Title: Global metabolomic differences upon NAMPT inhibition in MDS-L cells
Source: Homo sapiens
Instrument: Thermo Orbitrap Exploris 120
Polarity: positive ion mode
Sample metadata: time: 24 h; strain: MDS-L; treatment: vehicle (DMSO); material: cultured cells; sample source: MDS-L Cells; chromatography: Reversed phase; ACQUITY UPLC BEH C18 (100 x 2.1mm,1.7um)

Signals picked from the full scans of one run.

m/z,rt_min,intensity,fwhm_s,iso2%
100.033,4.30,4.8e4,4,-
391.284,4.30,4.7e4,3,-
130.978,4.30,3.8e4,4,-
160.965,4.30,3.2e4,3,-
142.956,4.30,3.1e4,3,-
181.996,4.31,1.3e5,7,-
113.029,4.31,9.9e4,3,-
78.500,4.31,8.9e4,2,-
119.517,4.31,8.0e4,6,-
114.526,4.31,4.8e4,4,-
296.860,4.31,4.5e4,3,-
288.893,4.31,3.6e4,5,-
303.904,4.31,3.5e4,3,-
143.959,4.31,1.0e5,4,-
290.913,4.31,4.6e4,6,-
179.493,4.32,6.3e4,9,-
154.475,4.32,4.4e4,2,-
311.453,4.32,4.0e4,4,-
194.118,4.32,3.8e4,6,-
351.437,4.32,7.3e4,11,-
96.515,4.32,5.1e4,11,-
233.470,4.32,5.0e4,12,-
137.964,4.32,3.4e4,2,-
168.065,4.32,2.8e4,3,-
154.486,4.33,4.2e4,4,-
124.978,4.33,3.9e4,10,-
277.860,4.33,3.8e4,7,-
485.812,4.33,3.2e4,3,-
99.011,4.33,4.4e5,1,-
105.520,4.33,4.0e5,2,-
89.002,4.33,5.4e4,2,-
130.979,4.33,5.0e4,5,-
206.938,4.33,4.0e4,11,-
149.023,4.33,3.9e4,3,-
127.075,4.33,3.6e4,3,-
330.916,4.33,3.3e4,3,-
112.976,4.33,3.2e4,2,-
252.937,4.33,3.1e4,2,-
271.894,4.33,3.1e4,5,-
181.988,4.33,1.2e5,6,-
289.889,4.33,5.9e4,5,-
253.216,4.33,4.8e4,3,-
165.991,4.33,3.2e4,3,-
201.984,4.33,3.2e4,4,-
143.959,4.34,8.7e4,1,-
336.942,4.34,4.1e4,1,-
118.029,4.34,3.8e4,11,-
128.107,4.34,3.5e4,3,-
189.008,4.34,6.5e4,2,-
149.953,4.34,3.8e4,18,-
159.958,4.34,2.7e4,6,-
112.520,4.35,1.7e5,6,-
175.480,4.35,4.4e4,2,-
98.487,4.35,3.4e4,4,-
286.892,4.35,3.6e4,1,-
160.097,4.35,3.3e4,3,-
343.451,4.35,2.7e4,2,-
155.070,4.36,3.9e4,3,-
280.961,4.36,3.7e4,3,-
112.976,4.36,2.7e4,4,-
91.028,4.36,1.4e5,7,-
90.948,4.36,3.4e4,1,-
201.976,4.36,3.3e4,6,-
105.520,4.37,3.6e5,6,-
114.967,4.37,1.9e5,9,-
123.964,4.37,4.7e4,7,-
98.500,4.37,4.0e4,2,-
84.960,4.37,3.4e4,3,-
143.959,4.37,1.1e5,2,-
114.526,4.37,5.7e4,5,-
160.965,4.37,4.0e4,3,-
358.454,4.37,3.7e4,1,-
93.004,4.37,3.6e4,5,-
289.889,4.37,3.2e4,10,-
133.050,4.37,3.2e4,2,-
101.012,4.37,1.1e5,1,-
156.976,4.37,5.4e4,3,-
128.971,4.37,4.9e4,10,-
117.028,4.37,4.5e4,4,-
200.990,4.37,4.5e4,4,-
71.029,4.37,4.0e4,2,-
275.960,4.37,3.6e4,2,-
79.498,4.37,3.2e4,2,-
251.929,4.37,3.0e4,2,-
97.969,4.38,5.9e4,6,-
179.064,4.38,4.0e4,3,-
519.139,4.38,3.9e4,2,-
120.026,4.38,3.7e4,2,-
236.957,4.38,3.4e4,3,-
96.011,4.38,3.2e4,2,-
359.938,4.38,2.9e4,3,-
129.018,4.38,3.6e4,5,-
100.014,4.39,2.5e5,2,-
89.011,4.39,6.6e4,8,-
301.976,4.39,2.6e4,3,-
91.542,4.39,3.0e4,3,-
331.284,4.39,2.8e4,4,-
143.959,4.40,7.9e4,1,-
119.517,4.40,4.0e4,9,-
151.937,4.40,3.1e4,6,-
